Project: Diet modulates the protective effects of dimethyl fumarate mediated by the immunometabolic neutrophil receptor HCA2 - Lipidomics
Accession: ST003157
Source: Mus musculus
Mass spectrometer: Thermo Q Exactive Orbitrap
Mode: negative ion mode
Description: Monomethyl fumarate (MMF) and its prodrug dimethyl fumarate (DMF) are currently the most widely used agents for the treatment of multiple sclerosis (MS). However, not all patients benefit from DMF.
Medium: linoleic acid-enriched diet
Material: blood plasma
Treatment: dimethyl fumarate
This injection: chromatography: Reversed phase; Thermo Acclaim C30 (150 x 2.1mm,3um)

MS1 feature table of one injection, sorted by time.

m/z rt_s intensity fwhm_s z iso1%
1165.796 796 2.0e5 14 - -
1240.534 796 1.6e5 40 1 65
870.671 796 1.4e5 23 - -
702.546 796 1.2e5 14 - -
1717.231 796 1.2e5 14 - -
1682.246 796 9.1e4 14 - -
1549.880 796 8.5e4 14 1 142
1186.567 796 7.7e4 32 - -
1793.162 796 6.0e4 14 - -
866.630 800 6.0e5 23 1 57
1672.246 800 2.5e5 17 1 90
1072.543 800 2.4e5 25 1 55
1851.199 800 2.4e5 17 1 57
1740.235 800 1.8e5 17 1 91
1617.257 800 1.7e5 17 1 80
1918.179 800 1.5e5 17 1 111
940.629 800 1.4e5 23 - -
796.549 800 1.3e5 13 - -
1754.240 800 1.1e5 13 - -
1986.167 800 1.0e5 17 1 97
873.641 800 9.4e4 20 - -
1860.146 800 8.7e4 14 1 88
818.623 800 6.8e4 13 - -
1928.136 800 6.6e4 17 1 109
405.190 800 6.1e4 23 - -
859.715 800 5.7e4 22 - -
769.625 803 8.7e5 20 1 44
897.634 803 8.2e5 16 1 49
1062.590 803 6.6e5 42 1 55
965.622 803 3.7e5 16 1 45
844.550 803 2.9e5 13 - -
950.613 803 2.8e5 23 - -
1004.555 803 2.7e5 20 1 61
777.474 803 2.4e5 13 1 42
878.406 803 2.1e5 13 - -
1033.609 803 2.1e5 19 1 45
790.601 803 2.0e5 19 1 58
1140.532 803 2.0e5 42 1 55
771.577 803 1.6e5 23 - -
875.616 803 1.4e5 42 - -
1808.221 803 1.3e5 13 1 100
848.596 803 1.3e5 33 - -
902.651 803 1.3e5 16 1 52
1101.597 803 1.1e5 16 - -
1008.618 803 1.0e5 16 - -
1686.255 803 1.0e5 13 - -
1018.602 803 9.0e4 16 - -
984.569 803 7.9e4 45 - -
1076.605 803 7.4e4 41 - -
1669.286 803 7.4e4 23 - -
943.602 803 7.0e4 19 - -
1876.210 803 6.9e4 19 1 140
979.646 803 6.6e4 13 - -
2055.163 803 6.5e4 27 - -
1944.204 803 5.9e4 19 - -
899.586 803 4.6e4 32 - -
842.631 806 6.8e5 29 1 48
767.445 806 1.4e5 13 1 48
1052.553 806 1.1e5 16 1 95
1208.520 806 1.0e5 41 - -
873.674 806 7.6e4 13 - -
1276.505 806 7.5e4 41 - -
1094.531 806 6.9e4 34 - -
910.618 806 6.2e4 20 - -
1189.537 806 6.2e4 44 - -
1122.550 806 5.2e4 30 - -
1086.592 806 4.7e4 18 - -
752.563 809 6.6e5 18 1 45
812.546 809 5.3e5 18 1 51
891.602 809 3.4e5 12 1 51
880.533 809 2.5e5 15 1 42
881.679 809 1.9e5 15 1 54
948.521 809 1.7e5 15 1 48
820.552 809 1.0e5 15 1 47
1016.509 809 9.7e4 15 - -
890.488 809 9.2e4 12 - -
866.588 809 7.3e4 16 - -
1344.492 809 5.4e4 32 - -
714.548 809 5.1e4 16 - -
992.588 809 4.0e4 23 - -
1444.499 809 3.8e4 23 - -
868.647 812 5.1e5 22 - -
838.600 812 1.9e5 16 1 46
1536.880 812 1.4e5 11 1 74
1308.521 812 9.8e4 37 1 56
966.571 812 5.6e4 83 - -
553.805 812 4.9e4 34 - -
658.396 812 4.6e4 56 - -
1254.555 812 3.9e4 22 - -
869.651 815 4.7e5 19 1 39
1456.893 815 3.6e5 16 1 84
1381.862 815 3.4e5 13 1 72
812.585 815 1.9e5 16 1 51
722.517 815 1.5e5 11 1 51
1449.850 815 1.2e5 13 1 88
820.613 815 1.1e5 34 - -
940.684 815 9.0e4 11 1 67
936.638 815 6.3e4 19 - -
1100.839 815 6.0e4 10 1 73
906.586 815 4.7e4 11 - -
